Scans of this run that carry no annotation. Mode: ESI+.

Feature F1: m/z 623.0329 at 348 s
(269.924, 49), (289.931, 60), (290.913, 46), (291.925, 44),
(311.935, 50), (331.943, 123), (351.949, 61), (353.945, 45),
(393.962, 254), (413.971, 154), (415.966, 133), (455.983, 151),
(457.982, 67), (475.988, 221), (477.986, 390), (540.004, 999),
(541.005, 88), (558.015, 304), (623.033, 985)

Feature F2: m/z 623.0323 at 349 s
(289.929, 63), (290.914, 43), (331.943, 130), (351.950, 63),
(353.946, 49), (393.965, 214), (395.961, 42), (413.968, 121),
(415.964, 144), (455.981, 164), (457.978, 47), (475.989, 240),
(477.984, 384), (540.005, 926), (541.007, 94), (558.016, 300),
(559.018, 42), (623.032, 999)

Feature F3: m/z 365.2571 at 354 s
(89.012, 96), (106.036, 51), (161.106, 74), (184.958, 50),
(309.161, 62), (318.267, 149), (365.257, 999)

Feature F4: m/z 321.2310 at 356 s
(81.038, 36), (93.040, 56), (95.056, 104), (105.042, 49),
(107.058, 74), (109.036, 103), (109.075, 53), (119.059, 39),
(121.074, 66), (123.054, 999), (124.057, 75), (131.059, 38),
(133.075, 34), (135.055, 154), (135.091, 33), (137.070, 97),
(139.088, 33), (149.072, 41), (161.109, 38), (165.105, 37),
(179.122, 238), (180.124, 46), (261.208, 41), (265.164, 802),
(266.170, 78), (279.180, 38), (303.219, 67), (321.231, 587)

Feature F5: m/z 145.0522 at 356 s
(84.054, 32), (91.025, 34), (101.009, 54), (116.032, 25),
(128.024, 999), (129.021, 144), (143.050, 43), (145.051, 198)

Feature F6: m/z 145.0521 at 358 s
(77.007, 43), (95.017, 27), (98.062, 28), (101.013, 43),
(113.006, 29), (128.024, 999), (129.020, 186), (143.048, 65),
(145.052, 312)

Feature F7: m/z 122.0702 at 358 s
(77.008, 487), (79.023, 311), (80.019, 41), (95.019, 270),
(103.026, 748), (104.029, 75), (105.017, 365), (105.042, 999),
(106.046, 84)

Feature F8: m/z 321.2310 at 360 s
(69.037, 53), (81.038, 39), (95.057, 96), (97.072, 103),
(105.042, 78), (107.058, 57), (109.036, 48), (109.073, 109),
(121.074, 47), (123.054, 277), (133.074, 91), (135.054, 90),
(135.092, 48), (146.971, 41), (147.092, 118), (149.109, 32),
(159.094, 34), (161.108, 48), (164.983, 40), (165.104, 32),
(179.122, 999), (180.128, 127), (245.211, 42), (263.222, 43),
(265.163, 210), (319.123, 36), (319.182, 281), (321.230, 259)

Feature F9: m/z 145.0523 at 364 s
(84.052, 31), (95.018, 23), (101.009, 53), (102.010, 23),
(105.016, 55), (116.032, 24), (119.022, 36), (128.023, 999),
(129.021, 139), (130.017, 53), (143.049, 49), (145.051, 239)

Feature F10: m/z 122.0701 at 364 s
(77.007, 407), (79.023, 444), (95.021, 191), (96.016, 50),
(102.014, 64), (103.026, 753), (105.015, 250), (105.042, 999),
(106.046, 47)

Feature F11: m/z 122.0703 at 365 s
(77.007, 532), (78.010, 55), (79.023, 415), (80.017, 68),
(95.020, 305), (96.022, 126), (103.024, 738), (104.030, 166),
(105.016, 410), (105.042, 999), (106.021, 56), (106.044, 97)

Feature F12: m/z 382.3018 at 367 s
(79.024, 42), (95.057, 173), (105.012, 44), (105.041, 999),
(106.044, 117), (109.075, 87), (121.073, 65), (122.070, 188),
(133.077, 38), (137.069, 36), (175.016, 48)

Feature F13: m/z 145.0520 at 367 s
(84.015, 32), (91.023, 35), (101.012, 37), (105.018, 33),
(115.026, 43), (117.040, 31), (119.021, 48), (128.024, 999),
(129.021, 221), (130.016, 30), (143.045, 33), (145.052, 211)

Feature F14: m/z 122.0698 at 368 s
(77.007, 434), (78.011, 56), (79.023, 285), (80.018, 85),
(95.020, 253), (96.023, 68), (103.026, 440), (104.030, 64),
(105.017, 382), (105.042, 999), (106.020, 48), (106.044, 107)

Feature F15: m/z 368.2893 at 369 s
(67.021, 20), (69.037, 15), (79.023, 27), (81.038, 93),
(83.056, 13), (89.012, 641), (90.014, 29), (91.008, 19),
(91.025, 17), (93.040, 33), (95.056, 92), (105.042, 24),
(106.041, 207), (107.057, 19), (109.073, 71), (119.059, 29),
(121.074, 21), (123.091, 27), (133.076, 30), (137.106, 16),
(147.092, 32), (149.109, 19), (161.111, 20), (263.222, 17),
(320.283, 999), (321.287, 224), (322.288, 23), (368.292, 26)

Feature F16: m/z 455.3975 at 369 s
(71.053, 60), (81.039, 71), (86.065, 30), (88.082, 478),
(89.013, 214), (89.087, 48), (95.057, 54), (106.041, 253),
(109.071, 33), (115.049, 34), (120.940, 44), (121.075, 38),
(128.927, 29), (135.090, 32), (144.055, 38), (147.089, 28),
(154.987, 41), (176.044, 38), (194.989, 31), (197.104, 32),
(263.225, 38), (320.283, 999), (321.286, 208), (337.262, 147),
(368.291, 218), (369.297, 34), (377.254, 32), (453.298, 29)

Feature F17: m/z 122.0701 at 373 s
(77.007, 304), (78.009, 77), (79.022, 225), (80.020, 123),
(95.019, 122), (96.015, 59), (102.018, 49), (103.026, 569),
(104.029, 135), (105.016, 255), (105.041, 999), (106.016, 53),
(106.045, 136)

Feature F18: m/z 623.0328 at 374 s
(289.931, 42), (290.914, 40), (331.943, 69), (351.953, 44),
(353.945, 43), (393.962, 156), (413.970, 71), (415.965, 116),
(455.982, 147), (457.974, 47), (475.987, 140), (477.984, 315),
(478.978, 38), (540.002, 877), (541.006, 61), (558.015, 261),
(559.019, 46), (623.033, 999)

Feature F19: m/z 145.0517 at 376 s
(77.008, 39), (101.009, 78), (115.028, 38), (128.024, 999),
(129.021, 311), (143.049, 44), (145.052, 251)

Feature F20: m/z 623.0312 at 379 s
(289.931, 41), (290.919, 57), (331.943, 124), (351.954, 46),
(353.947, 56), (393.965, 171), (413.969, 84), (415.966, 113),
(455.981, 175), (457.975, 66), (475.989, 200), (477.984, 383),
(540.003, 878), (541.005, 60), (558.017, 256), (623.031, 999)

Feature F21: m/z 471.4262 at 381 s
(71.053, 46), (83.050, 30), (86.066, 79), (88.082, 688),
(89.085, 66), (91.024, 28), (95.058, 34), (97.072, 28),
(105.042, 999), (106.045, 45), (109.074, 40), (120.055, 68),
(122.070, 669), (123.076, 143), (147.091, 44), (148.052, 102),
(163.125, 36), (190.101, 48), (204.118, 36), (218.134, 83),
(230.140, 32), (232.153, 90), (260.188, 33), (272.184, 35),
(302.238, 31), (384.317, 974), (385.319, 267), (386.323, 58)

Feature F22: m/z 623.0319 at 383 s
(274.918, 40), (287.934, 40), (289.929, 54), (331.946, 87),
(351.949, 83), (353.948, 51), (393.963, 154), (413.972, 137),
(415.963, 86), (455.982, 129), (457.976, 51), (475.989, 197),
(477.984, 311), (540.003, 806), (541.006, 87), (558.015, 266),
(559.018, 39), (623.033, 999)

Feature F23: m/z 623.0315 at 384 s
(267.927, 43), (289.929, 57), (331.944, 95), (351.949, 47),
(393.961, 204), (395.959, 44), (413.970, 81), (415.967, 103),
(455.981, 168), (457.975, 54), (475.989, 165), (477.986, 283),
(540.003, 963), (541.006, 65), (558.017, 289), (559.017, 41),
(623.031, 999)

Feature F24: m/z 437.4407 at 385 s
(86.066, 40), (88.082, 999), (89.083, 66), (95.056, 79),
(97.072, 55), (98.955, 146), (109.073, 49), (121.075, 102),
(135.093, 61), (154.988, 102), (156.117, 136), (170.131, 208),
(175.124, 43), (176.008, 40), (184.148, 70), (184.957, 60),
(198.167, 144), (226.198, 61), (238.199, 49), (240.217, 67),
(245.211, 40), (254.232, 54), (263.225, 64), (268.258, 54),
(280.247, 78), (337.263, 75), (350.332, 929), (351.333, 195)

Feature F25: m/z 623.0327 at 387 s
(289.931, 51), (291.926, 45), (331.945, 106), (351.950, 67),
(353.949, 42), (393.961, 186), (395.957, 44), (413.972, 99),
(415.966, 128), (455.981, 156), (457.975, 46), (475.986, 184),
(477.984, 390), (494.004, 40), (540.004, 896), (541.003, 71),
(558.017, 252), (623.030, 999)

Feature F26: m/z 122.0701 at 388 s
(77.006, 550), (79.023, 257), (80.019, 117), (81.023, 47),
(95.019, 315), (96.019, 46), (103.026, 541), (105.017, 325),
(105.042, 999), (106.016, 51), (106.045, 131)

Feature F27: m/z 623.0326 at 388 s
(290.914, 64), (291.926, 43), (331.945, 80), (351.951, 85),
(393.964, 213), (395.965, 63), (413.971, 124), (415.965, 90),
(455.981, 158), (457.980, 64), (475.990, 154), (477.984, 341),
(478.991, 58), (540.003, 850), (541.006, 77), (558.015, 285),
(623.032, 999)

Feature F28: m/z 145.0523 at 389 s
(77.005, 35), (95.019, 21), (101.014, 23), (105.017, 23),
(117.041, 37), (127.030, 20), (128.024, 999), (129.020, 95),
(130.020, 28), (143.048, 32), (145.053, 230)

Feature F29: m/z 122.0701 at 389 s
(77.008, 580), (78.007, 68), (79.022, 403), (80.019, 51),
(95.020, 315), (96.020, 60), (103.026, 782), (104.031, 80),
(105.015, 506), (105.042, 999), (106.046, 94)

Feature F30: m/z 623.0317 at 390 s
(125.965, 46), (289.931, 95), (291.923, 44), (331.943, 97),
(351.947, 74), (373.956, 46), (393.960, 186), (395.957, 42),
(413.969, 123), (415.964, 103), (455.980, 215), (457.978, 41),
(475.989, 200), (477.983, 365), (540.004, 933), (541.007, 105),
(558.014, 324), (559.017, 54), (623.031, 999)

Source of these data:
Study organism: Several mushrooms species
MS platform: impact HD
Sample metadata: setting: wild collected, mushroom festival, rural; extract: methanol; material: mushroom fruiting body tissue
Data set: Mount Pisgah Mushrooms 2019 Samples
